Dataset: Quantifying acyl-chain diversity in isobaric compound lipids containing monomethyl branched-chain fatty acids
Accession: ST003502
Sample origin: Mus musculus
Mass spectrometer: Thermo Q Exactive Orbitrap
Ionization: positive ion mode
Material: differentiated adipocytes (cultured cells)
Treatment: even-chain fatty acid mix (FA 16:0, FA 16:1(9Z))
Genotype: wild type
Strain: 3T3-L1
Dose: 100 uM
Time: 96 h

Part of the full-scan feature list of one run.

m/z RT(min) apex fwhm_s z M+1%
964.8306 24.01 4.0e5 5 - -
741.6797 24.02 6.2e5 5 - -
906.7550 24.03 4.0e6 7 1 80
802.6988 24.08 2.5e6 8 - -
854.7242 24.08 2.0e6 7 1 80
237.2208 24.08 7.4e5 11 - -
922.7707 24.09 1.2e6 17 - -
204.8069 24.09 5.7e5 7 - -
204.6792 24.11 1.8e6 9 - -
1620.4143 24.11 1.1e6 6 - -
204.9300 24.11 9.8e5 9 - -
793.6329 24.12 3.7e6 8 - -
575.5022 24.12 2.1e6 9 - -
871.7549 24.12 2.0e6 4 - -
311.2572 24.12 1.4e6 10 - -
803.6977 24.12 1.1e6 3 - -
797.7204 24.12 1.1e6 6 - -
219.2101 24.12 7.4e5 12 - -
201.5129 24.12 3.8e5 6 - -
775.6810 24.13 1.6e6 10 - -
1601.3567 24.13 6.7e5 14 - -
495.4404 24.16 4.0e6 7 1 36
507.4402 24.16 1.1e6 8 - -
533.4562 24.16 9.7e5 11 - -
576.5063 24.16 9.7e5 6 - -
493.4241 24.18 3.7e6 9 1 39
1598.3513 24.18 2.7e6 12 1 136
1572.3357 24.18 2.3e6 9 1 104
823.7568 24.19 3.2e6 8 1 46
813.6368 24.19 2.4e6 14 - -
628.3745 24.19 1.1e6 3 - -
899.7085 24.19 8.7e5 6 - -
773.6534 24.19 8.0e5 8 - -
881.7986 24.19 7.8e5 8 - -
663.4526 24.19 7.0e5 15 - -
313.2728 24.19 4.7e5 7 - -
1546.3195 24.21 1.2e6 5 1 109
573.4871 24.22 1.8e6 9 - -
873.6932 24.22 1.4e6 9 1 81
809.6642 24.22 4.3e5 4 - -
772.6496 24.23 2.5e6 10 - -
814.6397 24.23 1.3e6 12 - -
467.4088 24.23 1.2e6 8 1 40
854.7791 24.23 5.9e5 6 1 59
852.7022 24.23 5.2e5 8 - -
847.6804 24.23 3.4e5 7 - -
810.7536 24.25 1.9e6 9 1 56
797.7399 24.25 7.9e5 9 - -
1651.3847 24.25 6.0e5 10 - -
574.4902 24.26 7.7e5 9 - -
825.7694 24.26 6.3e5 9 - -
1677.4017 24.26 4.2e5 5 - -
590.4254 24.26 3.9e5 9 - -
546.3997 24.26 3.3e5 9 - -
900.8010 24.28 3.3e6 11 1 55
928.8310 24.28 2.6e6 11 1 62
851.7000 24.28 2.3e6 9 - -
886.7876 24.28 2.0e6 11 1 71
465.3762 24.28 1.5e6 16 1 21
745.6302 24.28 1.1e6 6 1 52
551.5031 24.28 7.1e5 8 - -
944.7679 24.28 6.6e5 7 1 46
970.7865 24.28 4.7e5 4 - -
750.5572 24.28 4.1e5 3 - -
828.7148 24.28 3.8e5 7 - -
479.3920 24.29 2.7e6 12 - -
865.6672 24.29 1.6e6 8 1 49
545.4562 24.29 5.4e5 8 - -
1676.3955 24.31 3.9e5 4 - -
913.7261 24.31 3.6e5 5 1 71
492.4041 24.32 3.5e6 12 1 33
383.3302 24.32 2.6e6 6 1 27
908.7701 24.32 2.5e6 10 1 77
887.7102 24.32 1.8e6 7 1 62
866.7764 24.32 7.1e5 7 1 74
448.3496 24.32 4.3e5 11 - -
971.7902 24.32 3.9e5 5 - -
966.8448 24.32 3.6e5 3 - -
534.4516 24.32 3.3e5 8 - -
877.6683 24.32 3.2e5 4 - -
436.3414 24.33 3.4e6 10 1 29
450.3572 24.33 1.8e6 9 1 36
861.6925 24.33 1.8e6 7 1 61
413.2655 24.33 1.3e6 8 1 35
926.8153 24.33 7.8e5 9 1 62
912.7989 24.33 5.4e5 6 1 57
261.1479 24.33 5.3e5 16 - -
899.7850 24.33 4.7e5 7 - -
941.8345 24.33 3.7e5 5 - -
925.7230 24.35 1.5e6 6 1 69
577.5183 24.35 6.0e5 14 1 47
948.7942 24.35 3.9e5 3 - -
946.7800 24.35 3.4e5 5 - -
480.3949 24.36 6.5e5 10 - -
940.8319 24.38 6.6e5 9 - -
1613.3700 24.38 5.7e5 3 - -
853.6645 24.39 3.1e6 7 1 54
863.6870 24.39 9.4e5 4 - -
899.7062 24.40 3.7e6 7 1 57
1652.3967 24.40 1.8e6 6 1 127
815.7107 24.40 1.3e6 8 - -
880.7128 24.40 1.2e6 6 1 84
208.1831 24.40 8.3e5 7 - -
208.4338 24.40 5.4e5 6 - -
1626.3807 24.42 2.6e6 7 1 145
789.6980 24.43 2.4e6 9 1 53
829.6524 24.43 1.1e6 8 - -
1595.4071 24.43 8.4e5 6 1 101
237.2206 24.43 5.0e5 8 - -
827.6541 24.45 3.3e6 12 - -
201.6793 24.45 1.4e6 8 - -
201.9301 24.45 7.0e5 9 - -
1569.3931 24.46 5.1e5 7 - -
311.2574 24.47 7.3e5 10 - -
533.4561 24.49 3.6e6 10 1 48
663.4528 24.50 7.0e5 7 - -
206.0458 24.50 3.5e5 4 - -
507.4406 24.52 3.5e6 8 1 31
1574.3492 24.52 2.4e6 8 1 96
828.6535 24.52 2.2e6 11 - -
850.6955 24.52 2.1e6 8 - -
780.7670 24.52 1.8e6 8 - -
801.6386 24.52 1.4e6 8 1 49
1653.3999 24.52 6.8e5 8 - -
1570.3942 24.52 5.6e5 5 - -
824.7690 24.53 2.9e6 8 1 51
522.4591 24.53 2.6e6 9 - -
563.4994 24.53 1.5e6 14 1 40
1548.3377 24.53 9.3e5 5 - -
901.8018 24.53 8.1e5 11 - -
869.8016 24.53 5.4e5 4 - -
928.8302 24.55 2.0e6 12 1 57
537.4874 24.55 1.5e6 7 1 41
495.4404 24.55 1.2e6 8 - -
915.8170 24.55 1.1e6 11 - -
481.4245 24.55 9.1e5 6 1 25
577.5178 24.55 5.8e5 6 - -
849.6949 24.56 3.3e6 8 - -
856.7393 24.56 2.7e6 8 - -
573.4864 24.56 7.7e5 8 - -
868.7925 24.56 5.4e5 8 - -
894.8073 24.56 4.3e5 3 - -
587.5033 24.56 4.0e5 6 - -
943.8514 24.57 5.5e5 10 1 55
551.5019 24.59 3.6e5 4 - -
879.6817 24.60 3.8e5 6 - -
927.7408 24.62 1.2e6 7 1 57
950.8074 24.62 4.8e5 6 - -
448.3495 24.62 4.8e5 11 - -
436.3414 24.63 3.6e6 12 - -
760.5836 24.63 1.8e6 3 - -
732.5531 24.63 1.8e6 6 - -
450.3572 24.63 1.7e6 10 1 30
864.7630 24.63 6.4e5 6 - -
797.6625 24.63 4.1e5 5 - -
435.3208 24.63 3.6e5 9 - -
492.4041 24.65 3.6e6 13 1 37
926.8162 24.65 2.0e6 6 1 50
954.8453 24.65 1.9e6 5 1 60
912.8001 24.65 1.6e6 5 1 57
393.2898 24.65 1.5e6 20 - -
413.2655 24.65 1.4e6 8 1 38
952.8315 24.65 1.1e6 8 - -
980.8607 24.65 9.7e5 5 1 67
917.7001 24.65 8.4e5 5 1 60
938.8157 24.65 8.2e5 7 1 82
891.6847 24.65 8.1e5 4 1 63
865.7656 24.65 6.2e5 6 - -
750.5572 24.65 4.2e5 4 - -
1615.3834 24.65 3.6e5 5 - -
940.8324 24.66 2.0e6 6 1 71
799.6783 24.66 1.7e6 5 1 51
900.7983 24.66 1.6e6 12 - -
966.8472 24.66 1.4e6 7 1 57
953.8346 24.66 1.1e6 6 - -
764.5742 24.66 4.4e5 9 - -
889.7258 24.66 4.3e5 7 1 72
768.7065 24.67 3.4e6 7 - -
934.7855 24.67 1.6e6 5 1 74
770.7120 24.67 6.4e5 4 - -
1667.4179 24.67 5.0e5 3 - -
261.1480 24.67 4.2e5 14 - -
878.7602 24.69 7.9e5 4 - -
829.7267 24.72 3.2e6 6 1 70
887.7827 24.72 3.0e6 6 - -
1654.4119 24.72 2.6e6 6 1 132
211.6870 24.72 1.6e6 7 - -
561.4874 24.73 2.6e6 9 1 34
211.9378 24.73 7.4e5 5 - -
1628.3975 24.77 3.6e6 13 - -
1623.4389 24.77 2.9e6 8 1 84
1656.4185 24.77 1.6e6 6 - -
219.2101 24.77 6.0e5 9 - -
205.1832 24.79 2.9e6 10 - -
536.4754 24.79 1.6e6 10 - -
205.3109 24.79 7.7e5 6 - -
205.3067 24.79 4.6e5 6 - -
205.4339 24.80 1.4e6 10 - -
311.2575 24.83 1.3e6 14 - -
777.6898 24.84 1.3e6 11 - -
601.5193 24.84 7.8e5 9 - -
1602.3816 24.86 2.9e6 10 1 98
1597.4266 24.86 2.2e6 7 1 118
496.4438 24.86 1.4e6 7 - -
815.6532 24.87 1.6e6 9 - -
313.2729 24.87 1.1e6 11 - -
509.4561 24.87 6.7e5 7 - -
882.8103 24.89 2.1e6 6 1 74
495.4397 24.90 3.2e6 8 - -
1577.3689 24.90 2.0e6 3 1 58
942.8487 24.90 1.9e6 13 - -
1605.3927 24.90 9.5e5 4 - -
1654.4158 24.92 1.4e6 8 - -
552.5054 24.92 9.1e5 9 - -
573.4879 24.93 1.9e6 9 - -
867.8093 24.93 7.6e5 5 - -
780.7062 24.94 3.1e6 4 - -
846.6857 24.94 1.5e6 6 - -
943.8496 24.94 1.4e6 13 - -
825.7742 24.94 1.4e6 5 - -
936.8014 24.94 1.1e6 7 1 66
664.4545 24.94 9.0e5 3 - -
915.8197 24.94 7.7e5 9 - -
830.7281 24.94 7.2e5 7 - -
875.7112 24.94 4.5e5 4 - -
837.6966 24.94 4.0e5 4 - -
867.6829 24.96 1.5e6 10 1 60
1617.4015 24.96 6.5e5 7 1 53
1680.4272 24.97 7.1e5 8 1 119
893.6991 24.97 4.8e5 4 - -
1707.4421 24.97 3.4e5 4 - -
813.6933 24.99 2.7e6 6 1 51
915.7408 24.99 1.1e6 6 1 77
956.8644 24.99 1.1e6 14 1 74
954.8481 24.99 9.3e5 9 1 60
776.7130 24.99 8.5e5 6 - -
1669.4331 24.99 6.5e5 7 - -
519.4404 24.99 6.5e5 6 - -
927.8178 24.99 5.8e5 4 - -
261.1480 24.99 4.8e5 13 - -
948.8011 25.00 3.3e6 6 1 60
492.4043 25.00 3.1e6 10 1 32
889.7256 25.00 2.3e6 7 1 65
450.3571 25.00 1.5e6 9 1 35
928.8337 25.00 1.3e6 11 - -
914.8183 25.00 1.0e6 9 - -
209.0805 25.00 8.6e5 19 - -
968.8622 25.00 7.2e5 7 1 51
904.7466 25.00 6.9e5 9 - -
940.8295 25.00 5.9e5 4 1 80
1642.4138 25.00 5.8e5 6 1 104
538.4906 25.00 4.2e5 5 - -
880.7766 25.00 3.9e5 6 - -
436.3415 25.02 2.7e6 10 1 27
413.2657 25.02 7.2e5 7 - -
1694.4451 25.02 5.3e5 5 1 110
760.5850 25.03 2.6e6 4 1 40
732.5532 25.03 2.5e6 4 1 32
844.7418 25.03 1.7e6 5 - -
766.6918 25.03 1.4e6 5 - -
764.6755 25.03 1.0e6 5 - -
1668.4303 25.03 8.0e5 6 - -
1670.4324 25.03 3.7e5 5 - -
785.7316 25.03 3.2e5 3 - -
465.3765 25.04 1.4e6 10 - -
1708.4586 25.04 1.3e6 4 1 102
881.6979 25.06 2.3e6 5 1 64
927.7395 25.06 1.3e6 7 1 78
926.8086 25.06 9.8e5 10 - -
854.7593 25.06 6.3e5 7 - -
371.1007 25.06 5.4e5 12 - -
843.7443 25.07 1.2e6 5 - -
215.1909 25.07 5.9e5 6 - -
1682.4429 25.09 2.6e6 5 1 113
1656.4277 25.10 3.4e6 7 1 136
856.6852 25.10 1.9e6 9 1 50
901.7247 25.10 1.4e6 7 - -
804.7425 25.10 1.2e6 10 1 66
817.7273 25.11 2.5e6 9 - -
1651.4768 25.11 1.9e6 5 1 110
867.7626 25.11 1.2e6 5 - -
832.7399 25.13 4.0e6 3 - -
208.6871 25.13 1.6e6 8 - -
208.9378 25.13 9.1e5 8 - -
866.7604 25.14 1.3e6 4 - -
700.6259 25.14 1.1e6 8 - -
842.7185 25.14 1.0e6 11 - -
855.6830 25.16 3.9e6 9 - -
1630.4147 25.16 3.7e6 10 1 107
663.4535 25.16 1.1e6 7 - -
895.8400 25.16 1.1e6 6 - -
1625.4586 25.17 2.0e6 8 1 121
237.2207 25.17 4.6e5 9 - -
791.7120 25.18 1.8e6 5 - -
202.1832 25.18 1.5e6 8 - -
533.4924 25.18 1.3e6 7 - -
202.4339 25.18 8.7e5 8 - -
829.6665 25.20 3.2e6 10 1 63
1599.4410 25.21 2.0e6 7 1 122
878.7247 25.23 1.6e6 8 - -
790.6930 25.23 6.5e5 7 - -
839.7879 25.24 2.5e6 8 - -
1578.3814 25.24 1.5e6 6 1 114
891.7391 25.26 1.3e6 14 1 54
752.7123 25.26 9.0e5 9 1 53
535.5063 25.26 7.7e5 9 1 49
957.8655 25.26 6.4e5 9 - -
857.6853 25.26 5.3e5 4 - -
481.4607 25.26 4.2e5 8 - -
787.6772 25.27 3.4e6 9 1 66
867.7298 25.27 1.2e6 9 - -
507.4765 25.27 1.1e6 12 - -
803.6544 25.27 7.8e5 4 - -
860.6828 25.27 5.3e5 6 - -
1682.4404 25.27 3.5e5 7 1 137
950.8146 25.28 2.2e6 9 1 65
778.7286 25.28 1.8e6 10 1 52
885.7733 25.28 1.5e6 6 - -
480.3951 25.28 6.4e5 7 - -
893.8003 25.28 5.9e5 3 - -
533.4557 25.28 3.5e5 7 - -
790.7258 25.30 1.2e6 9 1 50
261.1480 25.30 4.4e5 14 - -
1618.4100 25.31 4.9e5 5 1 120
1670.4408 25.31 3.9e5 7 1 162
912.8008 25.33 3.3e6 8 1 56
492.4041 25.33 3.1e6 11 1 40
436.3415 25.33 3.0e6 9 1 28
929.7556 25.33 1.8e6 7 1 66
450.3571 25.33 1.7e6 8 1 24
447.3463 25.33 1.4e6 17 1 41
413.2658 25.33 1.0e6 6 1 26
952.8260 25.33 8.5e5 7 1 45
1644.4273 25.33 5.2e5 6 1 124
764.7109 25.33 4.6e5 5 1 55
804.7429 25.33 3.5e5 5 - -
954.8480 25.34 1.1e6 7 1 49
982.8796 25.34 7.7e5 7 1 73
843.6837 25.34 7.4e5 4 - -
829.7149 25.34 6.9e5 4 - -
940.8295 25.34 5.8e5 4 1 86
1697.4618 25.34 5.3e5 3 - -
546.3996 25.34 3.3e5 7 - -
551.5033 25.35 2.0e6 11 - -
908.8525 25.35 7.4e5 4 - -
419.3149 25.35 6.8e5 26 - -
919.7141 25.35 3.5e5 4 - -
547.4717 25.37 3.7e6 3 1 39
868.7753 25.37 1.9e6 6 1 52
858.7597 25.37 1.8e6 9 1 71
823.6765 25.37 1.1e6 3 - -
968.8621 25.37 1.0e6 8 1 76
956.8634 25.37 1.0e6 14 - -
750.5570 25.37 8.2e5 3 - -
928.8307 25.37 7.9e5 14 - -
765.5743 25.37 6.6e5 4 - -
521.4927 25.37 4.9e5 4 - -
722.5056 25.37 4.3e5 5 - -
895.7135 25.38 2.6e6 7 1 73
906.7908 25.38 9.1e5 6 1 86
407.2556 25.38 6.8e5 32 - -
1736.4933 25.40 2.6e6 4 1 98
1710.4755 25.40 2.2e6 6 1 120
857.7578 25.40 1.4e6 9 - -
937.8035 25.40 8.1e5 6 1 76
218.6949 25.41 7.7e5 7 - -
1706.5248 25.43 1.1e6 5 - -
589.5184 25.43 1.0e6 6 - -
265.2520 25.43 8.1e5 6 - -
889.8005 25.44 4.0e6 9 - -
806.7249 25.44 3.7e6 9 - -
819.7273 25.44 3.7e6 3 - -
792.7060 25.44 3.6e6 3 - -
936.8009 25.44 1.0e6 6 - -
339.2886 25.44 5.4e5 7 - -
1684.4576 25.45 2.9e6 7 1 126
829.7965 25.45 1.6e6 7 - -
818.7589 25.45 6.5e5 5 - -
831.7436 25.47 3.8e6 7 1 75
1679.5039 25.47 3.3e6 6 1 133
212.1909 25.47 2.2e6 8 - -
910.7858 25.47 1.4e6 5 - -
212.4417 25.47 1.1e6 9 - -
212.3186 25.47 5.2e5 4 - -
869.6976 25.48 3.3e6 8 1 81
1653.4897 25.50 3.6e6 8 1 113
535.5079 25.50 1.1e6 12 - -
1658.4440 25.51 3.0e6 11 1 136
827.7687 25.51 2.3e6 8 - -
805.7267 25.54 3.5e6 6 - -
205.9378 25.54 1.2e6 8 - -
205.8104 25.54 5.9e5 7 - -
205.6871 25.55 2.4e6 9 2 22
792.7432 25.55 1.8e6 11 - -
535.4716 25.55 1.8e6 4 - -
205.8147 25.55 7.2e5 4 - -
237.2208 25.55 7.1e5 7 - -
522.4954 25.55 6.4e5 10 - -
843.6831 25.57 4.0e6 11 - -
1634.4355 25.57 3.3e6 10 1 42
